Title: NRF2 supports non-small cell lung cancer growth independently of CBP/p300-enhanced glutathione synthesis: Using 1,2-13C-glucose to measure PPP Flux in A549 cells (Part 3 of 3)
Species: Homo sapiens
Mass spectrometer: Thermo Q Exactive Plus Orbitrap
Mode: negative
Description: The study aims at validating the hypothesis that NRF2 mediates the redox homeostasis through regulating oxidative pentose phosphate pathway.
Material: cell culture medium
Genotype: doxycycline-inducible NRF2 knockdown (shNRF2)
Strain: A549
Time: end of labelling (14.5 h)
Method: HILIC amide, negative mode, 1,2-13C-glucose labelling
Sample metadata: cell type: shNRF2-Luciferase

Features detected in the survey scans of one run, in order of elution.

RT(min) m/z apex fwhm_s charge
2.83 119.016 1.1e6 3 -
2.83 106.040 4.0e5 1 -
2.83 130.991 3.9e5 24 -
2.83 95.975 1.1e5 3 -
2.83 401.078 1.2e5 19 -
2.84 125.899 1.3e5 5 -
2.84 128.009 8.6e4 23 -
2.85 167.877 3.9e5 116 -
2.85 116.933 2.2e5 2 -
2.85 134.063 1.7e5 2 -
2.85 134.894 7.9e5 28 -
2.85 129.029 1.6e5 8 -
2.86 132.057 7.2e5 2 -
2.86 130.050 2.4e5 2 1
2.86 60.001 1.4e5 3 -
2.86 309.033 1.2e5 2 -
2.86 234.993 8.0e4 2 -
2.86 133.060 5.6e5 2 -
2.86 60.019 2.5e5 3 -
2.86 88.039 1.6e5 2 -
2.86 90.046 7.9e4 2 -
2.87 134.063 4.4e5 2 -
2.87 135.970 5.8e5 49 -
2.87 116.933 2.4e5 2 -
2.87 157.011 8.8e4 14 -
2.87 116.034 8.3e4 5 -
2.88 189.048 1.1e5 5 -
2.88 169.122 1.0e5 14 -
2.88 425.123 1.6e5 51 -
2.88 187.041 9.7e4 6 -
2.88 221.012 8.4e4 2 -
2.89 249.101 2.3e5 5 -
2.89 249.020 9.6e4 9 -
2.89 203.044 2.3e5 11 -
2.89 369.097 9.4e4 8 -
2.89 125.899 1.3e5 7 -
2.89 116.968 1.2e5 6 -
2.89 144.029 9.8e4 12 -
2.89 93.034 9.7e4 6 -
2.90 119.016 1.2e6 5 -
2.90 171.027 3.8e5 16 -
2.90 116.923 9.8e4 2 -
2.90 188.949 8.3e4 14 -
2.90 171.946 2.6e5 17 -
2.90 243.968 8.8e4 11 -
2.91 95.979 9.9e4 2 -
2.91 245.975 9.4e4 6 -
2.92 106.040 2.0e5 1 -
2.92 116.887 9.2e4 1 -
2.92 295.920 8.4e4 17 -
2.93 201.037 2.2e5 11 -
2.93 99.924 2.2e5 6 -
2.93 116.933 2.0e5 3 -
2.93 174.001 1.3e5 12 -
2.93 185.012 1.0e5 12 -
2.93 169.877 3.2e5 69 -
2.93 262.989 2.0e5 16 -
2.95 249.097 1.7e5 3 -
2.95 215.128 9.2e4 2 -
2.96 173.953 1.4e5 17 -
2.96 281.099 1.3e5 2 -
2.96 218.103 4.0e5 2 1
2.97 116.933 2.1e5 3 -
2.97 125.899 1.3e5 3 -
2.97 146.982 8.5e4 12 -
2.97 248.846 2.0e5 4 -
2.97 247.013 1.8e5 15 -
2.97 116.886 1.2e5 4 -
2.98 145.050 2.2e5 3 -
2.98 183.015 2.1e5 2 -
2.99 289.102 4.8e5 2 1
2.99 99.924 2.0e5 3 -
2.99 333.092 1.6e5 2 -
2.99 129.055 3.2e5 13 -
3.00 307.112 3.2e5 3 -
3.00 249.100 2.1e5 7 -
3.00 264.996 1.1e5 12 -
3.00 116.922 8.8e4 3 -
3.00 248.843 1.6e5 2 -
3.00 368.871 8.8e4 12 -
3.01 173.033 1.9e5 13 -
3.01 171.873 1.4e5 31 -
3.01 95.979 8.1e4 7 -
3.02 99.924 2.4e5 2 -
3.02 247.990 8.0e4 34 -
3.03 134.046 6.3e5 20 -
3.03 112.954 4.0e5 34 -
3.03 348.042 1.5e5 44 -
3.03 125.899 1.5e5 4 -
3.03 290.894 1.0e5 7 -
3.03 119.016 1.3e6 9 -
3.03 270.889 9.7e4 6 -
3.04 248.848 2.1e5 2 -
3.05 159.058 2.9e5 2 -
3.05 350.860 2.3e5 41 -
3.05 116.968 1.4e5 2 -
3.05 156.048 1.1e5 2 -
3.06 273.883 3.0e5 53 -
3.06 125.899 1.1e5 2 -
3.06 60.019 1.7e5 1 -
